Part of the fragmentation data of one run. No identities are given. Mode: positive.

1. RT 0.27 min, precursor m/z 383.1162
<peaks>
135.0040, 39
140.8971, 5
143.0375, 5
158.0295, 11
164.9184, 9
191.0340, 14
198.8604, 7
203.0511, 100
206.0420, 11
214.0074, 9
214.0534, 6
227.0618, 6
234.9837, 5
268.1017, 11
</peaks>

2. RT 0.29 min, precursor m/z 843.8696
<peaks>
135.0035, 3
136.0472, 3
203.0514, 7
254.8254, 3
256.8239, 3
280.0956, 3
372.0688, 3
528.8727, 6
542.8910, 4
602.9133, 24
603.9113, 5
693.9691, 5
728.8066, 4
843.8710, 100
</peaks>

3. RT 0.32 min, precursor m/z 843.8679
<peaks>
191.0437, 3
203.0528, 12
280.0912, 8
306.8510, 3
365.1013, 3
372.0682, 4
528.8752, 8
542.8975, 4
602.9086, 28
603.9130, 3
693.9697, 4
715.9716, 3
728.8062, 5
843.8693, 100
</peaks>

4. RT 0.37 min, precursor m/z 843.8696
<peaks>
372.0664, 4
528.8737, 3
529.8792, 1
542.8914, 2
566.0675, 1
602.9125, 18
603.9183, 3
604.9133, 1
619.9388, 1
693.9780, 5
694.9869, 1
715.9591, 1
728.8078, 3
843.8684, 100
</peaks>

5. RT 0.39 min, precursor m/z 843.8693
<peaks>
516.8732, 1
528.8737, 5
529.8779, 1
542.8891, 3
566.0642, 1
602.9116, 24
603.9153, 4
619.9384, 1
693.9756, 4
694.9790, 1
715.9559, 1
728.8073, 3
729.8088, 1
843.8689, 100
</peaks>

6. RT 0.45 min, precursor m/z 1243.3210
<peaks>
449.0207, 3
560.9059, 4
602.9110, 18
639.7593, 4
652.9761, 7
656.7880, 5
730.8253, 5
779.8723, 3
803.8774, 44
804.8793, 9
821.8847, 14
843.8691, 100
844.8696, 22
845.8776, 5
</peaks>

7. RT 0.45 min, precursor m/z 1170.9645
<peaks>
174.0529, 18
350.0844, 100
351.0880, 14
352.0900, 3
843.8674, 21
844.8679, 5
</peaks>

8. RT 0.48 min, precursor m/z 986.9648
<peaks>
166.0871, 6
449.0179, 8
466.0461, 8
526.0680, 7
560.9015, 11
602.9125, 28
639.7600, 9
652.9739, 19
656.7883, 12
730.8212, 17
803.8771, 100
804.8814, 22
821.8860, 32
822.8909, 6
</peaks>

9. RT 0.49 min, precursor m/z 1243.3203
<peaks>
449.0235, 3
466.0509, 4
560.8998, 4
602.9127, 20
603.9167, 4
652.9728, 8
656.7844, 4
730.8233, 7
803.8762, 39
804.8805, 11
821.8873, 15
843.8698, 100
844.8715, 22
845.8696, 4
</peaks>

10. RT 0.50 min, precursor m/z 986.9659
<peaks>
449.0193, 9
466.0470, 10
560.8997, 11
602.9132, 33
603.9139, 6
607.9142, 6
639.7579, 9
652.9721, 18
656.7885, 12
730.8248, 16
803.8760, 100
804.8818, 24
821.8846, 29
822.8907, 6
</peaks>

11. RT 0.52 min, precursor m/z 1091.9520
<peaks>
140.0168, 9
182.0268, 41
183.0302, 4
208.0429, 18
225.0696, 16
254.0483, 19
255.0512, 2
271.0750, 100
272.0780, 13
273.0742, 4
275.9928, 4
803.8765, 5
821.8837, 2
843.8713, 4
</peaks>

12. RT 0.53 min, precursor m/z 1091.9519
<peaks>
140.0165, 11
182.0274, 44
183.0304, 4
208.0434, 20
225.0695, 17
254.0487, 21
255.0523, 3
271.0747, 100
272.0767, 15
273.0716, 4
275.9898, 6
803.8837, 5
821.8842, 3
843.8704, 5
</peaks>

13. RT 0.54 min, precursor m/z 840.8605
<peaks>
221.0917, 5
474.9976, 5
504.8707, 4
528.8755, 26
542.8889, 15
566.0623, 6
602.9106, 100
603.9150, 10
619.9426, 4
693.9716, 17
715.9606, 7
728.8073, 15
803.8781, 4
840.8646, 4
</peaks>

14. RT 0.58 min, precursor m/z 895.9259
<peaks>
374.9860, 10
449.0195, 20
528.8690, 18
560.8981, 14
602.9181, 19
639.7628, 9
656.7835, 24
675.9711, 10
676.9512, 8
786.8547, 10
803.8808, 51
804.8754, 13
877.9118, 100
878.9180, 27
</peaks>

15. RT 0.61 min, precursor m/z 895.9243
<peaks>
374.9846, 12
449.0160, 14
528.8738, 14
602.9173, 18
639.7624, 9
656.7871, 26
675.9615, 9
676.9646, 9
730.8290, 8
803.8779, 50
804.8848, 14
877.9133, 100
878.9184, 30
895.9302, 10
</peaks>

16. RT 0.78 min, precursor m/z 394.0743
<peaks>
121.0281, 13
143.0123, 14
166.0330, 4
207.1103, 8
208.0315, 6
216.0009, 5
218.0422, 100
219.0459, 6
219.1146, 10
226.0440, 5
234.0060, 7
252.0199, 12
269.9910, 4
270.0297, 20
</peaks>

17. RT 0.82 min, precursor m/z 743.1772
<peaks>
121.0284, 45
122.0321, 3
196.0604, 100
197.0639, 10
</peaks>

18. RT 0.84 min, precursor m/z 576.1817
<peaks>
121.0286, 58
122.0329, 5
144.0813, 3
146.0601, 15
159.0925, 3
188.0714, 100
189.0740, 10
196.0603, 64
197.0643, 7
205.0977, 14
252.0187, 2
270.0294, 8
429.0574, 3
</peaks>

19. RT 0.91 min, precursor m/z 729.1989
<peaks>
121.0286, 51
122.0322, 4
196.0605, 100
197.0634, 11
</peaks>

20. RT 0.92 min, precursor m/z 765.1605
<peaks>
121.0297, 8
196.0612, 12
218.0424, 100
219.0460, 10
252.0179, 2
270.0265, 5
294.0321, 2
312.0377, 3
394.0735, 62
395.0800, 8
396.0641, 7
410.0423, 3
429.0591, 6
</peaks>

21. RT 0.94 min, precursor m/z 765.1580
<peaks>
121.0285, 6
143.0094, 2
196.0624, 12
218.0428, 100
219.0465, 11
220.0504, 2
270.0265, 3
394.0751, 55
395.0782, 10
396.0607, 10
397.0610, 3
410.0429, 3
415.0692, 2
429.0602, 9
</peaks>

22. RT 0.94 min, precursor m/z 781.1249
<peaks>
234.0047, 9
252.0143, 12
270.0276, 56
288.0398, 11
294.0253, 18
312.0394, 30
350.0168, 14
368.0263, 11
372.0367, 15
410.0353, 24
411.0410, 14
412.0304, 10
429.0614, 100
430.0643, 19
</peaks>

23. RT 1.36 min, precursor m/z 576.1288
<peaks>
105.0338, 7
192.0335, 10
210.0436, 34
218.0113, 12
228.0542, 41
236.0228, 16
254.0336, 100
255.0380, 12
272.0451, 25
327.0999, 17
345.1123, 15
397.0721, 15
415.0809, 30
416.0858, 7
</peaks>

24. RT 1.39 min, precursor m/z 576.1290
<peaks>
105.0355, 9
192.0343, 11
210.0423, 29
218.0132, 12
228.0545, 43
236.0244, 17
254.0333, 100
255.0367, 11
272.0444, 24
327.1009, 12
345.1113, 13
371.0925, 6
397.0727, 19
415.0807, 34
</peaks>

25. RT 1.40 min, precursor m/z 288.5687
<peaks>
105.0332, 100
106.0386, 11
174.0230, 42
192.0329, 44
193.0326, 7
202.0203, 7
210.0443, 84
211.0426, 11
214.0372, 17
215.0212, 8
228.0544, 88
229.0571, 7
236.0217, 17
254.0309, 13
</peaks>

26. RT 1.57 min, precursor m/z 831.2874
<peaks>
259.0746, 29
277.0874, 86
278.0921, 13
344.1282, 48
345.1286, 8
395.1237, 10
462.1696, 10
479.1950, 31
480.1980, 11
505.1739, 5
523.1819, 26
567.1738, 100
568.1776, 32
569.1833, 7
</peaks>

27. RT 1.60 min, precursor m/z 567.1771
<peaks>
192.0301, 4
210.0425, 7
236.0575, 5
259.0756, 49
260.0761, 7
277.0866, 100
278.0886, 22
284.1282, 12
302.1371, 15
303.0797, 13
304.0735, 4
344.1216, 8
345.1386, 5
567.1690, 8
</peaks>

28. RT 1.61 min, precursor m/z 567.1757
<peaks>
160.0316, 6
206.0461, 4
210.0430, 7
259.0744, 42
260.0617, 4
277.0847, 100
278.0877, 20
279.0904, 7
284.1282, 14
295.0961, 4
302.1347, 7
303.0768, 14
344.1274, 11
479.2025, 6
</peaks>

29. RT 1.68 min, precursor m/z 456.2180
<peaks>
115.0737, 24
130.0472, 6
175.0780, 100
176.0799, 11
177.0856, 7
192.1067, 20
223.0698, 5
270.0742, 6
277.0864, 8
287.1027, 24
</peaks>

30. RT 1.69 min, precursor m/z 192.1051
<peaks>
83.9766, 8
91.0557, 100
107.0460, 13
124.0058, 17
130.0184, 8
135.0412, 19
140.0005, 13
142.0178, 17
144.0437, 6
158.0115, 10
160.0297, 15
176.0259, 9
178.0462, 6
185.0214, 13
</peaks>

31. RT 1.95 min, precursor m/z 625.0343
<peaks>
331.9532, 3
351.9599, 2
393.9721, 4
413.9756, 3
415.9715, 3
455.9862, 4
475.9951, 3
477.9890, 7
540.0059, 16
541.0075, 4
558.0169, 5
622.0287, 100
623.0310, 33
</peaks>

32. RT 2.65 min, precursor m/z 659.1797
<peaks>
106.0630, 23
151.9844, 15
156.0916, 9
159.0234, 7
201.0634, 9
220.1081, 12
233.0949, 10
255.0739, 7
255.1145, 100
256.1180, 36
264.0983, 10
269.0652, 19
299.1053, 14
300.1043, 11
</peaks>

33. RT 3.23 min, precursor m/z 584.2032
<peaks>
106.0662, 100
115.0877, 26
131.0818, 25
143.0883, 21
159.0770, 24
160.0450, 38
178.0842, 29
189.0841, 21
201.0651, 38
206.0824, 31
223.1080, 24
259.0728, 26
333.0935, 69
382.1413, 21
</peaks>

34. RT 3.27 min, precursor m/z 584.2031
<peaks>
106.0647, 4
128.0603, 4
129.0690, 3
143.0860, 15
171.0805, 100
172.0842, 19
173.0883, 3
189.0910, 5
220.0989, 2
333.0915, 2
558.0145, 2
</peaks>

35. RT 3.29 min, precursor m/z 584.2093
<peaks>
106.0663, 2
128.0643, 3
141.0187, 2
143.0848, 17
153.0668, 4
171.0807, 100
172.0834, 15
173.0917, 3
189.0911, 3
</peaks>

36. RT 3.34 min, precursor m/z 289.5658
<peaks>
97.9927, 9
106.0656, 32
114.0367, 100
125.0014, 9
143.0111, 12
160.0434, 69
161.0222, 36
171.0093, 10
179.0326, 20
189.0164, 15
215.0796, 13
247.0417, 15
265.0455, 20
279.0650, 13
</peaks>

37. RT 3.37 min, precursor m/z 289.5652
<peaks>
106.0629, 21
114.0374, 100
125.0017, 10
142.0320, 11
143.0119, 12
160.0424, 68
161.0241, 31
173.0690, 11
179.0337, 31
189.0140, 12
215.0840, 19
226.0399, 12
247.0394, 11
265.0511, 12
</peaks>

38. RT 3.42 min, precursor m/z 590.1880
<peaks>
106.0652, 16
263.1265, 10
270.1214, 25
271.0690, 28
315.1460, 10
326.1490, 12
352.1262, 100
353.1267, 16
387.1625, 23
430.1035, 89
431.1003, 19
436.1963, 9
468.2222, 60
469.2228, 16
</peaks>

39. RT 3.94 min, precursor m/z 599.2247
<peaks>
180.1002, 16
182.0633, 4
196.0758, 3
206.1169, 7
208.1339, 5
224.1277, 12
242.1404, 14
243.1415, 3
281.1317, 4
299.1401, 10
405.1732, 4
423.1926, 100
424.1909, 35
425.1993, 4
</peaks>

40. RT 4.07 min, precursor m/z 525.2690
<peaks>
227.1829, 11
237.1703, 12
251.1775, 11
253.1948, 43
277.1992, 13
283.2047, 32
295.2031, 42
296.2114, 21
301.2179, 100
302.2208, 21
313.2169, 50
314.2212, 15
319.2264, 15
331.2264, 22
</peaks>

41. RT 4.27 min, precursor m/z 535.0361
<peaks>
142.0685, 6
188.0747, 40
201.9596, 6
278.9887, 7
293.9593, 9
301.9797, 13
302.9887, 100
303.9905, 17
311.9731, 7
319.9913, 16
347.9698, 7
348.9763, 53
349.9796, 11
535.0356, 12
</peaks>

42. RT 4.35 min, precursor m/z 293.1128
<peaks>
110.0720, 6
114.0383, 6
114.0552, 17
120.0430, 18
133.0612, 7
137.0597, 60
146.0246, 100
147.0266, 12
158.9941, 6
163.0741, 15
177.0915, 38
189.0890, 7
199.0395, 9
261.0888, 6
</peaks>

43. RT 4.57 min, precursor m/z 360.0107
<peaks>
81.0724, 8
95.0850, 100
137.1316, 54
138.1348, 19
144.1007, 26
145.1056, 6
155.1402, 6
156.1447, 9
182.9983, 6
201.0076, 10
219.0156, 19
275.0844, 21
299.1848, 10
358.2568, 31
</peaks>

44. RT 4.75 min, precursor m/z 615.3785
<peaks>
129.0931, 8
133.0856, 11
177.1123, 7
201.1664, 9
213.1664, 7
227.1811, 8
241.1934, 9
253.1961, 11
255.2122, 12
349.2934, 15
367.3029, 22
385.3128, 100
386.3146, 25
403.3217, 14
</peaks>

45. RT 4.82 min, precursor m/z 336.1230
<peaks>
91.0540, 5
115.0525, 4
175.0396, 5
190.0487, 100
191.0525, 10
199.0380, 40
200.0438, 4
208.0885, 4
234.0687, 4
237.0731, 14
249.0928, 9
257.0796, 6
277.0839, 37
278.0883, 6
</peaks>

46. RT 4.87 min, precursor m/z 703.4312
<peaks>
87.0458, 11
89.0615, 33
103.0410, 19
117.0904, 17
133.0868, 100
134.0872, 8
146.0901, 8
175.0976, 8
177.1121, 49
184.0764, 7
191.0939, 8
221.1404, 17
283.1773, 11
644.0082, 9
</peaks>

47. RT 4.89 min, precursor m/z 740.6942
<peaks>
87.0452, 9
89.0608, 19
102.0676, 11
103.0408, 13
117.0911, 12
124.0809, 13
133.0869, 100
134.0906, 8
144.0786, 9
146.0939, 17
175.0955, 10
177.1135, 62
221.1411, 22
283.1780, 10
</peaks>

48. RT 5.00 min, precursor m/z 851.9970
<peaks>
89.0594, 19
103.0371, 16
124.0810, 12
131.0689, 11
133.0855, 100
134.0901, 10
146.0933, 12
175.0959, 10
177.1123, 79
207.1141, 9
210.1181, 9
221.1401, 21
235.1132, 9
283.1748, 11
</peaks>

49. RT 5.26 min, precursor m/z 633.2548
<peaks>
177.1096, 9
271.1169, 11
299.1375, 100
300.1381, 19
327.1339, 10
427.1493, 12
429.1589, 10
472.2737, 22
490.2830, 8
510.2338, 8
552.2300, 17
570.2333, 12
574.2129, 11
633.2558, 18
</peaks>

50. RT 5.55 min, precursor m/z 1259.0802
<peaks>
120.0815, 18
130.0486, 8
136.0744, 12
147.0791, 14
230.1117, 9
248.1250, 33
270.1452, 13
288.1531, 10
398.2010, 21
416.1652, 10
416.2137, 100
417.2156, 26
440.2162, 18
544.2617, 13
</peaks>

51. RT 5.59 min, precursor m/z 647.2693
<peaks>
190.0842, 7
205.0962, 9
226.1174, 6
255.1078, 10
271.1047, 7
286.1315, 9
299.1387, 100
300.1444, 14
301.1210, 9
327.1393, 13
329.1475, 6
383.1606, 6
441.1698, 8
443.1754, 10
</peaks>

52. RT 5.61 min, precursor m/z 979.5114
<peaks>
120.0807, 70
129.1040, 23
136.0769, 69
201.1230, 16
216.0966, 31
231.1072, 17
248.1244, 39
249.1231, 20
270.1400, 18
288.1612, 22
398.2050, 27
416.2123, 100
417.2183, 28
440.2094, 28
</peaks>

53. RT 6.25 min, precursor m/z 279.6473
<peaks>
104.1043, 12
125.0002, 56
162.9491, 10
165.0090, 8
172.9531, 17
181.0276, 27
184.0733, 100
188.9287, 9
190.9633, 49
198.9661, 22
214.9579, 9
216.9787, 44
228.9781, 12
240.1021, 20
</peaks>

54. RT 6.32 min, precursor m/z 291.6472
<peaks>
104.1074, 50
112.9898, 25
125.0008, 28
136.9303, 13
149.0143, 20
172.9497, 30
180.9579, 17
184.0729, 100
185.0767, 13
190.9633, 47
198.9679, 48
208.9695, 13
216.9803, 64
228.9793, 36
</peaks>

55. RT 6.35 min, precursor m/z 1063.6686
<peaks>
104.1070, 20
184.0732, 44
185.0765, 2
502.3285, 5
520.3387, 100
521.3423, 26
522.3441, 4
526.3280, 5
542.3214, 3
544.3387, 97
545.3425, 27
546.3452, 5
1063.6685, 25
</peaks>

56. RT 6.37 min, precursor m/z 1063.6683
<peaks>
104.1070, 29
184.0729, 55
483.2466, 9
502.3273, 5
520.3386, 100
521.3420, 28
522.3436, 4
526.3257, 5
542.3200, 20
543.3259, 6
544.3383, 92
545.3412, 26
546.3455, 5
1063.6666, 11
</peaks>

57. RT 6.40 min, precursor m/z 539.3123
<peaks>
104.1072, 45
124.9987, 6
133.0864, 4
146.9809, 21
184.0744, 37
337.2102, 6
337.2758, 22
338.2050, 5
359.2515, 6
439.2169, 7
473.2031, 5
483.2473, 100
484.2496, 13
502.3286, 10
</peaks>

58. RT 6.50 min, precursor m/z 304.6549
<peaks>
86.0990, 17
104.1078, 31
105.0720, 10
110.9764, 10
112.9901, 17
124.9994, 20
149.0118, 11
184.0730, 100
190.9644, 39
192.9594, 10
198.9646, 16
216.9775, 46
228.9854, 15
240.0949, 13
</peaks>

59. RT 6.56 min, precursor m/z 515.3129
<peaks>
104.1072, 58
146.9822, 18
184.0728, 11
216.9789, 12
240.0984, 5
313.2733, 32
334.9609, 4
415.2199, 5
449.1956, 5
459.2466, 100
460.2503, 5
478.2629, 4
478.3290, 18
479.3335, 4
</peaks>

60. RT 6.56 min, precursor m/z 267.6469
<peaks>
104.1068, 81
112.9913, 14
124.9999, 28
131.0004, 19
136.9297, 23
154.9413, 12
162.9470, 19
172.9536, 30
180.9557, 14
184.0740, 100
190.9645, 64
198.9692, 22
216.9803, 70
228.9807, 22
</peaks>

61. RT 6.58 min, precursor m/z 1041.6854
<peaks>
104.1071, 20
184.0733, 44
185.0768, 2
478.3293, 5
496.3389, 100
497.3421, 24
498.3452, 4
528.3448, 5
546.3543, 95
547.3579, 26
548.3602, 5
1041.6844, 19
</peaks>

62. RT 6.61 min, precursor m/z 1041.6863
<peaks>
104.1073, 39
184.0740, 100
459.2495, 9
485.2626, 8
496.3376, 97
497.3431, 22
518.3213, 25
519.3229, 11
522.3525, 15
544.3334, 21
545.3480, 9
546.3527, 73
547.3590, 20
1041.6935, 11
</peaks>

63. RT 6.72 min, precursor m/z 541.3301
<peaks>
104.1069, 50
146.9824, 17
184.0731, 25
216.9784, 6
240.0996, 6
334.9630, 4
339.2199, 7
339.2903, 26
475.2129, 9
485.2635, 100
486.2670, 7
504.2780, 4
504.3441, 18
505.3459, 4
</peaks>

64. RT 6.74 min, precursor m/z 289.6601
<peaks>
104.1084, 35
125.0005, 48
181.0266, 23
184.0748, 88
188.9258, 37
214.9401, 100
231.9317, 27
237.9936, 23
240.1013, 27
252.9593, 30
256.0045, 86
270.9688, 21
272.9905, 35
274.0140, 29
</peaks>

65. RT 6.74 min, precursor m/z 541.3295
<peaks>
104.1068, 63
146.9814, 22
184.0734, 18
216.9800, 6
240.1003, 7
339.2187, 7
339.2888, 24
441.2402, 4
475.2121, 9
485.2639, 100
486.2662, 10
504.2799, 4
504.3433, 17
505.3457, 4
</peaks>

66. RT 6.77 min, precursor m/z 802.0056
<peaks>
104.1067, 16
105.1127, 7
146.9836, 13
147.0461, 7
184.0739, 100
185.0778, 12
443.2473, 16
445.2671, 12
485.2655, 8
502.3304, 7
503.3322, 7
504.3423, 11
544.3348, 9
621.4885, 9
</peaks>

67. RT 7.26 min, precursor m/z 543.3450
<peaks>
86.0965, 3
104.1070, 47
146.9814, 18
184.0726, 19
240.0979, 5
299.0573, 4
341.3039, 26
443.2552, 3
477.2305, 2
487.2789, 100
488.2817, 6
506.2961, 3
506.3614, 8
507.3632, 3
</peaks>

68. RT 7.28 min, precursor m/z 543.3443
<peaks>
86.0933, 3
104.1081, 54
146.9826, 20
184.0730, 43
216.9764, 5
281.0492, 4
299.0601, 20
300.0622, 4
301.0637, 5
334.9626, 4
341.3041, 27
487.2784, 100
488.2802, 6
506.3607, 10
</peaks>

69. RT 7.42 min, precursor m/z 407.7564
<peaks>
95.0855, 6
124.9988, 12
157.0170, 6
163.0136, 11
184.0749, 100
185.0731, 8
189.0112, 6
191.0024, 11
225.0393, 10
264.2310, 9
264.2677, 22
334.1701, 9
343.1902, 7
353.1791, 8
</peaks>

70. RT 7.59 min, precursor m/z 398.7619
<peaks>
86.1002, 18
124.9998, 12
162.9470, 9
163.0191, 24
184.0733, 22
216.9752, 10
264.2731, 11
313.1989, 10
319.1943, 26
331.2176, 14
337.2037, 100
338.2101, 21
339.2181, 14
355.2195, 14
</peaks>

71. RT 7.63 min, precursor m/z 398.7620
<peaks>
109.0975, 6
115.9652, 10
125.0010, 26
148.9644, 7
163.0193, 16
184.0741, 29
264.2640, 9
313.2046, 7
319.1944, 41
331.2125, 18
337.2061, 100
338.2056, 31
341.2013, 9
355.2156, 21
</peaks>

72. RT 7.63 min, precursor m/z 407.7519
<peaks>
125.0013, 34
157.0206, 9
163.0156, 30
174.9904, 15
181.0275, 10
181.0496, 9
184.0729, 100
185.0130, 10
189.0094, 14
190.9997, 13
264.2676, 26
333.1493, 12
334.1662, 22
336.1742, 11
</peaks>

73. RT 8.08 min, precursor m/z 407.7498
<peaks>
86.0953, 11
124.9984, 18
140.9825, 12
157.0165, 18
161.0107, 14
163.0143, 45
174.9902, 14
181.0247, 10
184.0725, 100
189.0051, 44
191.0024, 11
264.2673, 20
334.1701, 25
335.1627, 10
</peaks>

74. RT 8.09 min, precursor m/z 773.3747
<peaks>
124.9980, 4
129.0884, 3
146.9778, 3
147.0464, 3
184.0738, 100
185.0764, 5
186.0754, 3
249.1720, 3
576.5126, 3
597.4825, 4
598.4882, 3
722.4807, 3
759.5579, 2
773.3805, 30
</peaks>

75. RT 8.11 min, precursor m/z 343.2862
<peaks>
82.0611, 3
86.0965, 5
125.0006, 33
147.0011, 3
184.0358, 3
184.0729, 100
185.0786, 8
256.2587, 3
264.2670, 54
265.2714, 17
266.2752, 3
</peaks>

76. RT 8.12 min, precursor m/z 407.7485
<peaks>
86.0949, 14
125.0017, 33
140.9813, 13
142.9994, 11
161.0144, 13
163.0156, 54
174.9888, 15
184.0740, 100
185.0121, 16
185.0772, 15
189.0052, 27
203.0213, 13
264.2696, 43
334.1692, 14
</peaks>

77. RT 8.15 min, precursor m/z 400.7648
<peaks>
86.0992, 6
115.9664, 6
163.0153, 11
172.0262, 5
184.0729, 100
185.0777, 7
236.0606, 6
255.0093, 5
256.0051, 6
264.2690, 14
273.0116, 8
319.1965, 8
337.2052, 37
338.2090, 12
</peaks>

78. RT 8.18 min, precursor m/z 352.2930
<peaks>
86.0971, 5
104.1036, 2
125.0004, 21
184.0728, 100
185.0799, 5
264.2694, 54
265.2716, 10
</peaks>

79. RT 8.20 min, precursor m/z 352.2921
<peaks>
86.0942, 4
104.1084, 3
125.0000, 20
174.9898, 4
184.0363, 5
184.0729, 100
185.0779, 4
264.2693, 55
265.2700, 13
</peaks>

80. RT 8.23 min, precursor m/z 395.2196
<peaks>
116.9737, 29
148.9621, 20
157.0167, 25
170.9949, 23
173.0111, 29
174.9901, 100
177.0074, 39
179.0019, 24
185.0123, 26
187.0310, 20
189.0044, 85
190.9989, 19
199.0275, 21
203.0214, 21
</peaks>

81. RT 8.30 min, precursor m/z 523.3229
<peaks>
104.1080, 2
125.0004, 1
177.0224, 1
184.0733, 22
185.0718, 1
264.2694, 1
342.2523, 1
393.2005, 1
465.2465, 1
466.2567, 1
467.2564, 4
468.2565, 1
521.3073, 9
523.3231, 100
</peaks>

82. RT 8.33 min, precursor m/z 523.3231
<peaks>
86.0949, 1
104.1057, 2
125.0007, 2
184.0725, 22
185.0754, 1
195.0687, 1
197.0633, 1
197.0812, 1
465.2551, 1
466.2492, 1
467.2589, 6
468.2723, 2
521.3074, 6
523.3223, 100
</peaks>

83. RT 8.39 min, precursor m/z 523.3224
<peaks>
86.0948, 7
104.1044, 8
184.0737, 86
185.0441, 4
185.0768, 5
264.2702, 7
274.0013, 7
361.3087, 4
390.2229, 4
449.9132, 4
465.2422, 5
467.2536, 10
521.3026, 22
523.3228, 100
</peaks>

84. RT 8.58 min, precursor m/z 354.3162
<peaks>
86.0935, 8
94.0684, 2
117.0722, 2
125.0007, 12
184.0731, 100
185.0773, 4
236.2377, 4
237.2319, 3
256.2651, 6
262.2524, 4
263.2559, 2
264.2349, 3
264.2674, 27
265.2736, 10
</peaks>

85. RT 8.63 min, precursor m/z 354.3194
<peaks>
86.0970, 3
124.9988, 20
131.0863, 2
184.0725, 100
184.2071, 3
185.0781, 2
235.7995, 2
236.2413, 4
263.2505, 5
264.2674, 35
265.2754, 5
266.2715, 2
</peaks>

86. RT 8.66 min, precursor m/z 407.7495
<peaks>
86.0952, 27
125.0001, 34
157.0120, 18
163.0143, 32
174.9898, 17
184.0424, 15
184.0725, 100
185.0084, 11
189.0014, 12
199.0214, 14
201.0036, 16
262.2565, 11
264.2697, 62
334.1664, 10
</peaks>

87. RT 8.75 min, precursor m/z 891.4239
<peaks>
145.0689, 6
147.0454, 22
177.1108, 10
184.0748, 27
189.0985, 6
191.0495, 7
191.0731, 14
306.9823, 5
521.2742, 5
891.4214, 100
</peaks>

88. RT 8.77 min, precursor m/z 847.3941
<peaks>
147.0492, 13
161.1160, 6
184.0740, 100
191.0735, 8
348.1068, 4
430.8696, 4
496.2371, 3
502.3445, 5
847.3845, 42
</peaks>

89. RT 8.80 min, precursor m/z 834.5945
<peaks>
184.0734, 100
185.0777, 6
224.2374, 2
236.2370, 30
237.2396, 8
252.2682, 3
254.2471, 4
264.2690, 10
265.2727, 4
282.2851, 3
474.4627, 2
492.4789, 12
493.4771, 6
816.5790, 3
</peaks>

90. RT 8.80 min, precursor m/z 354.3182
<peaks>
86.0970, 10
118.9734, 5
124.9982, 20
133.1044, 7
178.0470, 5
184.0737, 100
185.0752, 10
255.1408, 5
264.2669, 37
265.2697, 14
342.9974, 6
</peaks>

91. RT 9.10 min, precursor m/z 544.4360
<peaks>
113.0630, 2
116.0694, 22
117.0715, 3
137.0946, 4
165.0917, 100
166.0965, 13
205.1258, 5
429.3726, 4
</peaks>

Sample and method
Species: Homo sapiens
MS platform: maXis
Study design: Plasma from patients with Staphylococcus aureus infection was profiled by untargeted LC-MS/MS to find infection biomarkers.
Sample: material: plasma
Dataset: S aureus infection biomarkers
Accession: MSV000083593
